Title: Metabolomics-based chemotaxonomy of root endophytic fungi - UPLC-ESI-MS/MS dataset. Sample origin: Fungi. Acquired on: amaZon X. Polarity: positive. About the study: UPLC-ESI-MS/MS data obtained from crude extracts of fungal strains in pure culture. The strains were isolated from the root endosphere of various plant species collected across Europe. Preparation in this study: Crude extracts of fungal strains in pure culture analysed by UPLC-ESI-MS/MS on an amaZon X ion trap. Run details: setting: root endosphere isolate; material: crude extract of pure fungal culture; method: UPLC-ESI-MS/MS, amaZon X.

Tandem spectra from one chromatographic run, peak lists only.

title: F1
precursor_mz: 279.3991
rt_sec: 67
# M/Z	abundance
121.061	11.8
131.062	11.7
135.066	14.2
149.092	9.0
157.047	35.8
159.166	12.3
163.120	9.1
170.098	8.1
171.046	8.6
173.135	7.1
176.045	6.7
181.015	13.8
206.992	7.0
208.072	100.0
209.087	10.5
220.061	8.5
261.139	15.5
264.042	26.2
$$$$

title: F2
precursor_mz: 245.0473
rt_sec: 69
# M/Z	abundance
110.147	5.6
120.077	100.0
144.038	25.1
161.114	9.7
172.145	11.2
177.209	7.5
185.135	7.3
186.180	62.5
191.167	11.2
201.012	12.3
202.809	5.6
209.109	7.9
215.079	11.2
215.873	8.5
217.075	63.9
225.834	6.9
227.062	12.3
228.063	17.0
$$$$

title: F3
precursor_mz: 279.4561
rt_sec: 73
# M/Z	abundance
107.104	6.8
121.111	23.4
135.103	10.1
149.082	21.3
157.084	15.2
159.091	10.7
160.966	6.1
163.053	7.2
167.119	10.5
170.088	15.4
177.050	18.5
181.089	14.0
191.057	14.6
205.049	11.1
208.082	100.0
208.994	14.0
245.197	9.8
264.018	31.6
$$$$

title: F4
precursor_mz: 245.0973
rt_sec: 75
# M/Z	abundance
120.063	87.1
161.124	8.8
175.116	10.2
186.206	100.0
187.216	14.9
189.100	11.3
199.127	10.9
200.120	20.1
201.078	24.2
203.070	8.1
215.075	15.9
215.217	6.2
216.120	6.6
217.092	71.5
225.063	8.5
226.151	19.2
227.085	14.5
228.134	7.7
$$$$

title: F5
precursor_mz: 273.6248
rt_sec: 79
# M/Z	abundance
143.058	9.8
144.057	98.0
145.086	9.2
159.030	3.7
161.185	3.9
175.090	3.3
187.104	4.1
200.121	2.1
208.987	2.8
217.039	2.4
226.978	2.4
227.179	2.1
242.030	100.0
245.126	3.2
246.221	2.4
254.121	3.1
255.106	33.0
256.083	52.6
$$$$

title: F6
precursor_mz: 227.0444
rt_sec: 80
# M/Z	abundance
151.093	5.3
152.855	2.9
164.970	7.4
166.990	3.1
180.990	2.8
182.155	3.5
183.030	100.0
183.998	10.0
193.991	2.0
196.022	6.6
203.148	3.5
204.810	2.7
206.944	3.4
209.077	15.7
$$$$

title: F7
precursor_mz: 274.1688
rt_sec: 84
# M/Z	abundance
142.977	3.9
144.055	32.5
145.076	4.6
230.059	2.2
242.052	100.0
243.039	6.5
255.101	10.3
256.033	21.8
$$$$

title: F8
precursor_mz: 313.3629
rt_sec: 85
# M/Z	abundance
123.129	65.4
137.143	37.2
151.108	53.6
163.089	44.3
237.126	46.1
240.128	81.8
249.911	49.1
253.147	40.5
257.218	79.0
269.928	42.5
277.340	44.7
284.272	39.9
290.868	41.4
292.968	43.9
294.235	37.9
295.125	100.0
296.145	45.5
297.041	50.2
$$$$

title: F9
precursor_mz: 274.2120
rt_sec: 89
# M/Z	abundance
144.087	19.8
241.084	2.2
242.037	100.0
243.020	5.0
255.086	7.0
256.042	13.5
257.141	2.3
$$$$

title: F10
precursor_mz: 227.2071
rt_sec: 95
# M/Z	abundance
122.928	3.1
123.151	3.9
139.928	2.2
166.084	2.9
167.085	8.5
181.021	2.3
182.189	3.2
183.022	100.0
184.077	2.8
191.112	7.2
194.997	2.9
197.083	2.2
198.959	4.6
207.118	12.9
208.838	2.2
209.095	17.0
$$$$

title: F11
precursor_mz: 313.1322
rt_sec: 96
# M/Z	abundance
109.096	78.4
111.120	56.0
117.117	56.6
123.060	60.8
133.079	100.0
137.008	78.0
151.032	64.6
172.190	62.0
248.928	60.8
257.210	42.5
266.044	41.8
267.871	50.0
269.065	44.2
271.892	44.0
276.866	39.2
293.126	41.1
295.930	71.0
296.312	44.3
$$$$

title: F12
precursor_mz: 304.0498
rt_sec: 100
# M/Z	abundance
177.012	17.7
213.999	14.6
230.042	16.3
231.032	21.1
238.038	78.7
239.054	21.2
243.948	16.0
256.036	51.4
267.150	20.7
273.058	26.8
274.057	100.0
274.985	21.1
280.805	28.3
282.195	31.1
284.142	71.9
285.125	39.0
287.011	23.6
289.084	19.3
$$$$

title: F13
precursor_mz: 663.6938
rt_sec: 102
# M/Z	abundance
304.089	5.0
335.242	5.0
495.168	20.2
496.216	18.2
551.293	83.7
552.249	39.8
553.375	5.3
601.094	5.3
607.291	100.0
608.269	19.5
608.508	5.0
609.341	4.2
609.623	4.9
618.841	6.6
626.975	6.7
644.054	5.7
644.566	4.1
645.020	3.8
$$$$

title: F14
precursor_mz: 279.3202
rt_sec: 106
# M/Z	abundance
109.080	11.8
121.100	14.9
123.126	8.6
135.055	20.4
137.113	9.5
149.099	25.0
157.080	22.1
169.008	8.4
171.069	11.2
173.115	9.4
177.076	9.0
181.011	16.3
191.038	9.5
207.033	12.0
208.070	100.0
209.109	27.5
259.028	7.9
264.047	43.5
$$$$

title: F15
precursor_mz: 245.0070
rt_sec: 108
# M/Z	abundance
120.060	91.7
123.097	9.6
131.022	6.6
144.070	12.8
153.056	7.0
172.003	6.7
173.115	6.4
186.237	82.1
209.026	15.1
215.201	21.7
216.047	12.1
217.071	100.0
224.795	5.3
225.062	12.8
225.810	7.0
226.004	11.8
227.104	10.8
228.085	6.2
$$$$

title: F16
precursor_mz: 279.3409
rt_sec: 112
# M/Z	abundance
109.113	10.4
121.105	22.3
135.123	30.6
137.046	11.7
145.052	26.7
149.133	18.8
157.088	33.7
163.111	12.5
167.132	17.8
171.066	37.8
173.049	12.2
177.041	18.8
181.098	12.8
207.031	11.6
208.076	100.0
209.062	28.4
263.261	17.6
264.011	84.7
$$$$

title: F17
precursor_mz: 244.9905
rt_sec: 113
# M/Z	abundance
102.043	18.8
120.121	100.0
123.058	8.5
131.050	8.4
144.078	21.0
170.085	6.1
186.181	77.5
187.042	21.5
198.965	20.3
199.197	10.0
200.109	8.7
201.069	15.2
216.066	13.6
217.086	72.8
225.053	21.4
226.086	32.5
227.129	15.1
228.048	10.4
$$$$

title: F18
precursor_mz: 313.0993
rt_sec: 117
# M/Z	abundance
109.122	25.0
133.084	54.6
134.982	35.5
147.077	38.4
189.084	28.3
214.207	27.1
237.024	34.0
243.115	29.1
249.101	50.4
254.057	32.6
257.066	45.3
266.905	34.3
275.157	50.7
284.306	43.7
293.183	45.4
293.775	42.2
295.108	100.0
299.772	28.6
$$$$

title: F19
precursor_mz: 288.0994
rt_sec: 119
# M/Z	abundance
127.150	43.5
157.928	43.1
163.959	46.0
168.152	41.4
175.116	26.0
184.928	39.3
199.241	25.7
203.959	52.3
210.948	23.8
228.106	23.8
230.084	29.6
242.013	75.3
254.069	23.7
258.064	36.4
260.086	56.5
269.074	100.0
271.336	25.3
284.715	40.7
$$$$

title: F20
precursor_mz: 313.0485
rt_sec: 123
# M/Z	abundance
109.089	70.2
122.999	62.1
132.996	29.8
144.983	34.5
159.995	36.9
219.174	100.0
237.232	44.8
239.178	38.4
249.007	53.4
252.031	32.8
257.084	29.3
263.022	31.0
283.083	56.9
285.773	38.7
292.773	68.8
293.152	91.0
295.282	29.5
295.990	57.7
$$$$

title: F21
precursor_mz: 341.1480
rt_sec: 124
# M/Z	abundance
109.106	55.1
123.115	41.3
206.803	41.7
265.289	58.8
281.867	39.5
282.270	100.0
283.189	30.3
285.353	45.5
295.017	53.2
296.232	36.7
300.756	29.3
313.112	43.7
321.209	43.3
322.066	37.7
322.247	66.7
323.181	77.1
326.153	41.5
334.933	68.7
$$$$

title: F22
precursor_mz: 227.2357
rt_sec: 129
# M/Z	abundance
114.144	11.3
123.084	5.0
137.084	3.5
138.959	3.9
165.076	8.1
170.022	3.9
179.834	3.1
183.021	100.0
183.965	2.7
189.115	4.2
191.095	8.9
196.938	7.3
206.937	3.3
208.012	12.5
208.860	15.1
209.158	15.2
210.073	4.4
211.991	6.7
$$$$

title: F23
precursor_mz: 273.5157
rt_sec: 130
# M/Z	abundance
143.064	27.0
144.056	100.0
145.073	8.6
161.024	2.1
171.991	2.0
209.048	2.6
226.001	3.4
227.080	2.2
227.809	2.5
228.097	2.5
229.046	2.0
241.965	2.2
244.144	3.9
254.090	3.5
255.080	25.8
256.091	23.1
257.116	3.1
$$$$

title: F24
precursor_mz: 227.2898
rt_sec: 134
# M/Z	abundance
108.928	12.9
121.084	4.9
139.120	3.4
151.013	7.3
153.178	3.2
167.071	13.7
171.020	3.3
179.152	3.0
180.178	5.0
181.121	10.6
183.079	100.0
184.084	15.2
184.997	2.6
193.834	5.7
198.014	3.5
207.076	41.3
209.078	16.3
209.836	9.7
$$$$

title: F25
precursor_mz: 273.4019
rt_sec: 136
# M/Z	abundance
143.090	22.9
144.045	100.0
145.022	6.9
152.151	2.7
161.144	3.7
226.038	2.1
227.054	2.8
227.951	5.5
241.988	2.4
244.144	2.3
245.104	6.3
253.113	2.2
254.248	4.2
255.115	27.1
256.098	50.4
257.202	2.9
$$$$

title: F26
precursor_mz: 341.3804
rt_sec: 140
# M/Z	abundance
114.005	53.2
123.036	96.6
193.209	68.2
217.151	60.5
235.990	53.5
241.132	90.8
267.026	61.1
268.217	82.9
281.084	100.0
282.249	52.7
285.183	52.9
298.087	59.9
298.928	56.8
308.991	87.6
322.048	64.3
324.031	66.3
325.326	77.4
326.943	79.7
$$$$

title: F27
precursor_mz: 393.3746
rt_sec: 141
# M/Z	abundance
137.117	40.5
149.998	52.0
198.986	28.6
229.897	21.5
268.147	100.0
304.834	28.8
305.990	21.1
309.216	20.0
323.305	29.5
333.207	29.3
349.866	27.1
352.867	38.7
371.397	34.0
374.912	60.1
375.165	20.8
376.206	53.7
377.262	41.0
380.366	21.6
$$$$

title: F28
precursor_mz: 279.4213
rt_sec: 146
# M/Z	abundance
121.053	30.6
135.144	32.9
145.140	16.7
149.083	16.1
157.017	28.1
159.085	18.5
163.039	24.9
167.043	24.4
171.084	39.8
173.068	14.9
177.126	19.1
178.976	16.0
191.074	22.7
194.023	17.8
208.039	100.0
209.083	20.8
248.043	46.6
264.054	62.0
$$$$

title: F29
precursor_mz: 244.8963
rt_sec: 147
# M/Z	abundance
102.076	22.6
119.113	8.3
120.019	64.6
123.089	9.9
144.112	11.9
154.024	11.3
181.010	9.2
186.220	95.1
187.034	10.6
199.025	13.3
201.042	13.1
215.043	14.9
216.107	11.5
217.092	100.0
224.960	16.5
225.128	9.3
226.929	16.4
228.077	10.5
$$$$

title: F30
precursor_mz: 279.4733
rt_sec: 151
# M/Z	abundance
121.135	19.6
157.077	29.7
163.106	16.7
167.079	30.2
171.055	18.8
177.007	30.8
179.039	14.3
181.069	14.9
186.942	14.5
191.109	28.7
202.046	21.0
208.090	100.0
209.036	17.7
220.144	14.4
220.946	13.1
243.084	11.0
248.019	27.1
264.000	56.8
$$$$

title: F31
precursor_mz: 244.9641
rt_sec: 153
# M/Z	abundance
120.069	100.0
158.147	5.8
186.206	92.5
187.240	8.6
188.923	10.5
190.178	5.8
198.999	9.7
200.020	7.3
201.051	18.4
213.897	5.4
215.121	23.1
216.209	6.8
217.101	81.3
225.007	16.1
226.045	6.9
226.885	5.7
227.202	10.9
228.020	24.5
$$$$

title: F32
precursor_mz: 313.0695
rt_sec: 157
# M/Z	abundance
109.098	63.6
123.126	67.2
137.071	65.7
163.045	46.4
177.178	67.5
219.174	43.1
233.241	40.5
237.198	60.2
238.836	46.0
239.141	59.4
250.965	48.3
254.100	45.0
257.202	94.4
292.841	56.0
293.094	100.0
293.978	70.0
295.805	52.1
310.834	46.3
$$$$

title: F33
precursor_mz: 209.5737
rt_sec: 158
# M/Z	abundance
105.085	23.3
123.036	41.3
133.173	100.0
135.082	7.7
146.897	13.8
148.105	2.6
159.051	39.2
166.960	20.2
181.022	32.1
190.053	10.2
190.938	55.4
191.866	19.2
192.991	15.2
$$$$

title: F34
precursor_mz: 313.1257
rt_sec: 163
# M/Z	abundance
109.111	51.6
137.147	46.8
188.936	33.8
204.991	67.3
221.209	36.7
237.116	100.0
250.178	33.6
252.147	34.6
253.980	63.0
255.159	64.6
257.169	49.4
267.033	40.2
268.140	64.3
294.020	34.0
294.227	36.4
295.303	52.6
296.116	42.2
310.772	35.0
$$$$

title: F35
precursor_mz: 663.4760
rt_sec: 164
# M/Z	abundance
384.145	5.4
413.304	5.7
495.321	33.8
496.255	21.4
551.257	85.7
552.271	41.3
552.487	5.6
579.805	5.1
602.049	7.1
602.364	5.1
607.324	100.0
608.291	28.3
616.891	9.3
626.906	5.6
640.053	5.7
645.028	6.8
645.378	5.9
660.967	5.5
$$$$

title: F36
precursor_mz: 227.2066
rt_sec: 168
# M/Z	abundance
111.022	5.9
114.067	4.1
136.991	4.9
138.991	6.9
140.084	3.3
157.131	2.7
165.140	9.2
181.043	6.4
182.053	7.1
183.036	100.0
186.925	4.6
190.928	4.7
191.120	6.3
196.990	6.3
207.131	13.0
208.207	11.6
209.067	32.1
211.866	4.6
$$$$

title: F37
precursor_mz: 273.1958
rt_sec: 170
# M/Z	abundance
143.003	18.0
144.064	100.0
145.107	13.7
187.006	2.3
211.974	2.5
226.114	2.1
227.890	4.6
253.835	2.1
254.299	2.3
255.076	14.0
256.065	33.3
257.103	3.4
$$$$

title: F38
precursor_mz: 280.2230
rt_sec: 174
# M/Z	abundance
151.139	10.8
159.105	18.7
161.064	30.3
163.098	17.0
176.098	18.1
177.080	39.8
178.116	14.4
179.070	27.7
186.089	15.7
187.062	61.1
202.075	46.5
204.104	11.3
205.032	59.3
208.067	100.0
220.019	21.7
248.023	20.5
249.038	12.4
262.035	12.5
$$$$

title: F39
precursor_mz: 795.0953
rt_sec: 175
# M/Z	abundance
438.102	2.5
478.042	3.4
479.070	2.8
487.049	2.5
502.088	7.4
505.013	2.4
512.014	2.6
519.024	3.9
520.034	8.0
521.068	3.1
530.069	21.3
530.999	5.2
546.116	7.5
548.019	100.0
549.028	22.8
568.547	2.6
570.169	2.5
632.659	2.5
$$$$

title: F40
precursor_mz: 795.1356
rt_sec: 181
# M/Z	abundance
438.113	3.4
479.002	2.4
492.005	4.2
501.988	10.2
519.990	4.4
521.052	2.8
530.007	20.3
530.972	7.7
532.985	2.3
546.070	8.1
547.120	3.6
547.638	2.1
548.014	100.0
548.980	28.3
568.761	2.3
570.001	3.1
632.431	2.5
632.733	2.3
$$$$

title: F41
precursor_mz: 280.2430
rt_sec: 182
# M/Z	abundance
158.080	12.5
159.108	15.8
161.068	37.3
163.101	19.5
176.073	17.5
177.037	39.1
178.057	15.6
179.047	25.5
186.060	18.5
187.051	57.9
191.027	10.4
202.057	42.3
204.091	10.3
205.087	52.7
208.041	100.0
220.053	17.5
248.035	23.8
262.048	12.7
$$$$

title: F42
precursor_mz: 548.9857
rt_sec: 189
# M/Z	abundance
411.995	4.5
436.097	5.2
436.993	7.2
438.036	55.5
439.057	100.0
440.021	19.3
479.025	4.5
501.984	6.6
503.061	6.7
505.040	14.1
506.033	5.5
507.013	4.4
513.039	4.7
520.030	11.7
521.006	16.6
530.044	20.0
531.010	39.1
532.006	18.1
$$$$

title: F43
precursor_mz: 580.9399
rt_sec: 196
# M/Z	abundance
271.998	9.1
300.022	3.4
302.019	100.0
303.034	21.6
333.040	4.9
335.163	5.3
446.075	3.9
512.121	3.8
521.095	3.2
543.168	3.2
544.045	3.5
545.035	4.7
545.964	6.3
547.809	4.4
548.128	5.8
549.032	15.6
562.838	3.9
564.008	4.1
$$$$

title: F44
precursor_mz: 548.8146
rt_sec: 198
# M/Z	abundance
436.102	14.3
437.083	18.3
438.046	62.9
439.032	100.0
440.015	43.5
451.052	16.6
451.900	15.3
484.022	14.1
503.051	23.8
505.166	19.2
505.971	20.2
520.025	21.6
521.041	47.1
529.002	14.6
530.021	62.8
531.037	62.8
532.055	40.1
533.186	29.8
$$$$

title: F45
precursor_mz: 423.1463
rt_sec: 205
# M/Z	abundance
249.053	39.8
274.976	32.6
287.178	30.4
363.152	49.6
365.707	38.6
371.150	55.5
379.132	36.3
379.979	71.6
382.262	30.5
384.872	38.2
387.095	35.8
399.481	33.8
399.983	66.2
401.416	39.1
404.044	63.8
405.176	100.0
406.138	73.4
407.072	39.7
$$$$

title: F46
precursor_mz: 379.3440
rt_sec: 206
# M/Z	abundance
188.897	30.4
268.014	38.2
288.201	27.7
293.273	32.9
310.805	23.0
319.944	100.0
332.894	28.1
334.088	34.2
336.920	23.3
338.037	25.3
352.138	22.8
360.096	79.7
360.989	50.8
362.075	49.7
363.973	25.5
364.942	38.2
365.216	27.2
368.905	44.2
$$$$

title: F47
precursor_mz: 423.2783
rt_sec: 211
# M/Z	abundance
171.010	42.3
204.128	33.2
208.147	44.0
250.305	39.1
294.116	47.1
303.072	31.0
306.935	71.1
335.013	30.1
335.268	31.5
342.272	56.2
355.985	100.0
380.369	34.4
385.460	30.8
387.151	48.6
401.224	35.5
404.085	58.0
405.103	55.4
406.120	31.7
$$$$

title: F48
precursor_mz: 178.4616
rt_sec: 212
# M/Z	abundance
106.990	5.6
131.019	6.9
135.083	2.7
143.049	8.9
148.116	13.7
148.960	20.7
158.878	100.0
$$$$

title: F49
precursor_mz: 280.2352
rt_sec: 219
# M/Z	abundance
159.064	32.9
161.030	30.3
176.053	21.8
177.054	44.4
178.045	18.2
179.056	38.8
187.027	54.6
191.060	19.3
202.063	57.1
204.083	15.1
205.071	58.4
208.048	100.0
220.071	20.6
248.011	21.2
260.010	19.9
261.092	25.7
262.050	28.2
264.071	27.4
$$$$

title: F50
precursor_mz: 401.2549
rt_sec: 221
# M/Z	abundance
133.050	100.0
145.057	62.2
147.065	6.1
151.098	8.0
163.114	10.6
171.010	9.2
177.065	45.9
189.060	33.5
195.110	31.3
207.103	31.1
215.097	28.5
239.115	24.6
251.081	48.0
295.091	38.1
313.161	51.5
339.103	9.3
357.137	55.3
383.171	16.7
$$$$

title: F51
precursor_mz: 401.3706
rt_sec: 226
# M/Z	abundance
133.076	100.0
145.065	44.5
171.064	11.5
177.068	35.9
189.009	29.2
195.063	26.6
207.076	24.6
215.097	15.5
221.086	6.0
239.136	16.0
251.078	38.0
252.090	6.7
295.093	41.0
313.136	41.9
339.153	12.5
357.166	46.7
358.191	14.1
383.088	11.9
$$$$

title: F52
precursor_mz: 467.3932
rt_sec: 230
# M/Z	abundance
157.020	20.6
217.209	10.7
260.991	9.4
332.910	11.2
334.979	11.5
347.036	12.2
368.230	15.2
379.136	14.9
405.122	13.9
408.050	19.5
419.874	11.3
423.152	100.0
424.227	18.0
447.052	19.9
448.231	53.5
449.049	11.8
449.249	21.9
451.169	10.5
$$$$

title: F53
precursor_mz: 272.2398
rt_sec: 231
# M/Z	abundance
135.115	6.0
143.078	5.5
144.098	30.6
174.062	7.8
185.015	3.2
187.082	6.6
213.084	4.1
217.116	3.5
227.181	3.3
230.143	3.6
239.178	3.6
243.207	6.9
252.057	3.5
253.192	3.8
254.076	100.0
255.048	15.8
255.278	4.4
256.115	8.8
$$$$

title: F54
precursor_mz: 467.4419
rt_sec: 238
# M/Z	abundance
157.061	16.3
185.048	11.5
217.072	9.0
223.803	8.6
244.995	11.7
261.123	16.1
273.109	11.7
317.050	22.8
334.010	14.0
361.128	31.1
379.079	22.8
406.268	12.4
423.227	100.0
424.230	28.8
432.116	20.6
448.194	24.4
449.130	25.3
458.522	12.7
$$$$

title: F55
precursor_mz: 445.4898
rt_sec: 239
# M/Z	abundance
133.085	94.6
145.067	49.7
171.001	19.4
177.091	60.9
189.096	29.8
195.085	36.9
207.053	20.1
215.104	46.5
221.078	28.4
239.061	48.8
251.106	71.1
283.127	17.8
295.131	43.7
339.118	37.8
357.149	100.0
383.051	15.2
401.196	97.8
402.205	19.7
$$$$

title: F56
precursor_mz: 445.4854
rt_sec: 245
# M/Z	abundance
133.099	100.0
145.031	34.9
177.060	55.4
189.078	50.3
195.077	22.7
207.063	31.0
215.107	63.1
233.048	25.4
239.065	44.8
251.084	46.1
295.076	49.3
339.146	43.0
357.161	42.2
383.133	18.6
401.261	59.3
427.227	17.5
428.184	18.6
429.141	26.0
$$$$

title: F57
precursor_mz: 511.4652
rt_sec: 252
# M/Z	abundance
244.958	6.6
259.053	14.7
292.053	6.6
301.147	7.1
317.107	19.9
361.150	14.9
377.053	6.8
379.085	10.9
392.209	9.6
405.179	11.9
423.151	6.4
467.251	100.0
467.472	6.9
468.112	15.6
469.085	24.1
476.053	11.6
488.023	7.5
494.178	7.3
$$$$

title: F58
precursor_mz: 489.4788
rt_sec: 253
# M/Z	abundance
145.054	38.0
175.051	17.8
177.074	92.3
189.092	33.8
215.048	36.2
221.111	26.0
239.057	53.9
251.110	34.1
283.146	44.4
295.164	64.9
339.168	29.5
357.157	34.5
383.181	25.3
384.128	21.4
401.239	75.1
445.196	100.0
446.240	39.7
471.263	45.4
$$$$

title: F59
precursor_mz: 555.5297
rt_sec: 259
# M/Z	abundance
199.135	6.6
243.063	6.6
286.115	6.9
287.084	22.0
302.960	5.7
361.192	10.5
405.135	17.4
406.365	12.4
423.160	6.1
450.366	5.1
467.206	6.6
493.171	22.0
493.303	7.2
494.185	14.8
502.053	10.6
511.192	100.0
512.270	13.1
525.147	8.1
$$$$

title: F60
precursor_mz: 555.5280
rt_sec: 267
# M/Z	abundance
193.053	9.1
228.991	12.1
303.178	16.2
325.084	16.2
333.084	12.5
398.991	9.6
423.132	41.2
436.430	13.5
451.209	17.5
467.235	20.9
468.959	9.8
491.263	15.6
492.322	11.3
493.125	21.2
494.272	18.8
511.214	100.0
522.347	23.6
537.117	15.4
$$$$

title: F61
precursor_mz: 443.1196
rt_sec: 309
# M/Z	abundance
133.074	61.4
145.089	25.7
177.080	56.7
192.074	28.5
214.104	34.6
221.062	25.5
236.084	38.5
283.137	27.0
327.153	30.3
339.189	24.6
371.194	40.9
383.162	31.3
399.134	51.3
421.193	84.7
423.128	28.4
427.180	24.8
432.686	100.0
433.169	23.5
$$$$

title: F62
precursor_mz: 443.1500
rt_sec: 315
# M/Z	abundance
133.080	25.1
148.107	24.5
183.001	24.6
201.203	24.5
214.106	33.6
283.175	41.6
311.076	25.8
371.197	28.0
399.248	29.3
415.277	35.4
423.122	74.1
423.309	23.4
424.158	66.1
425.131	56.1
426.097	56.1
432.196	100.0
432.679	85.3
433.146	40.2
$$$$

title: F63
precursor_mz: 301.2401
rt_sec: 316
# M/Z	abundance
185.147	8.2
216.141	14.5
217.151	56.5
225.225	19.0
231.091	16.3
241.102	49.9
241.988	17.8
242.259	7.8
255.032	10.5
257.103	13.3
258.013	20.8
259.098	75.0
260.030	7.5
272.120	9.1
273.071	12.5
281.103	33.7
283.115	100.0
283.985	14.9
$$$$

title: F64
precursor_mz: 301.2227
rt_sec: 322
# M/Z	abundance
199.053	16.3
217.093	28.4
225.173	10.3
231.147	9.9
239.096	69.2
240.080	17.9
241.048	50.2
242.089	17.0
255.085	22.4
257.082	23.3
258.047	12.6
259.082	100.0
260.079	11.9
271.166	22.3
281.094	45.8
282.112	19.9
283.082	89.1
284.072	12.0
$$$$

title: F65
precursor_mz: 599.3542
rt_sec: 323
# M/Z	abundance
301.097	13.0
319.091	22.4
337.086	11.5
373.082	100.0
374.160	32.7
375.150	14.8
379.134	11.8
418.784	11.6
420.033	29.2
446.337	12.3
511.290	12.3
535.218	11.6
537.174	19.6
555.228	56.4
556.224	15.0
580.110	39.8
582.128	16.0
597.239	15.4
$$$$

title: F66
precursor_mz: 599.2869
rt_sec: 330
# M/Z	abundance
289.024	21.4
301.083	19.1
303.085	63.9
319.023	100.0
320.043	48.3
353.096	16.3
361.182	16.5
450.171	14.8
494.209	15.5
499.048	26.4
537.265	17.2
538.068	16.2
555.249	59.5
557.898	17.0
567.020	21.2
580.044	25.0
580.267	19.7
581.314	23.7
$$$$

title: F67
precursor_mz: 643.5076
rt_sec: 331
# M/Z	abundance
319.038	21.8
325.056	11.0
339.133	9.9
340.975	10.0
342.130	10.0
489.140	16.3
579.049	10.2
580.044	9.6
581.144	10.5
599.181	35.0
605.194	10.6
605.943	25.9
607.070	24.1
623.099	44.1
624.162	100.0
625.134	44.3
626.052	14.5
627.149	11.3
$$$$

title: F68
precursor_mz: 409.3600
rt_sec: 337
# M/Z	abundance
281.000	19.0
293.018	17.2
308.188	10.4
309.041	100.0
310.090	18.8
323.025	19.5
337.058	87.3
349.025	10.5
351.083	45.4
352.003	14.6
365.111	29.0
373.081	18.9
390.100	10.3
391.138	59.5
392.145	14.7
394.076	24.1
395.004	15.5
399.231	13.9
$$$$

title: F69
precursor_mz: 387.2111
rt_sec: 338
# M/Z	abundance
257.091	5.9
269.038	14.3
285.135	8.3
287.053	19.0
288.109	6.5
291.076	12.4
301.087	7.6
309.107	24.0
311.064	5.6
327.118	35.0
328.103	6.6
329.064	9.2
345.047	21.6
351.155	22.5
367.101	15.7
368.100	10.1
369.117	100.0
370.079	16.9
$$$$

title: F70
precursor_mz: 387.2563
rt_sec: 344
# M/Z	abundance
267.098	2.0
269.068	5.9
285.100	4.5
287.137	15.7
291.069	2.2
301.088	3.8
309.094	13.1
310.174	3.8
327.141	13.4
329.087	16.4
330.085	2.3
345.105	5.5
351.109	12.7
352.125	3.2
367.184	10.8
369.125	100.0
370.120	21.4
$$$$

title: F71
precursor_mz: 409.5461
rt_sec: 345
# M/Z	abundance
281.082	6.2
291.082	5.8
308.074	11.0
309.084	100.0
310.074	17.1
323.112	15.2
324.109	3.7
337.079	12.7
337.272	3.3
349.109	4.3
351.069	8.4
363.047	3.4
365.094	8.9
390.035	3.7
391.080	46.1
392.105	9.7
394.105	10.4
395.132	3.2
$$$$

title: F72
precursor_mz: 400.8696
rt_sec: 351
# M/Z	abundance
133.028	8.7
199.149	10.2
213.162	9.5
215.092	10.3
217.141	9.1
235.073	8.6
253.169	9.3
257.110	9.1
313.187	8.9
337.222	18.0
347.191	12.5
355.198	17.0
363.088	12.6
365.240	66.4
366.194	9.1
381.080	17.3
383.242	100.0
384.148	14.7
$$$$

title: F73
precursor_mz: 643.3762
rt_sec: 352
# M/Z	abundance
311.060	100.0
312.058	24.9
351.058	74.4
352.054	29.9
353.058	24.0
354.080	20.9
355.131	71.7
365.988	17.7
538.900	14.3
599.066	13.6
599.334	19.4
605.180	16.8
606.180	18.3
608.274	13.8
623.985	29.1
625.115	58.7
626.093	28.9
626.308	16.6
$$$$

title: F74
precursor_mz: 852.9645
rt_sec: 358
# M/Z	abundance
380.268	2.6
398.350	29.7
399.308	3.2
419.091	2.3
451.090	2.4
453.194	2.7
456.198	2.2
560.399	2.1
706.411	100.0
707.401	52.4
708.374	11.6
$$$$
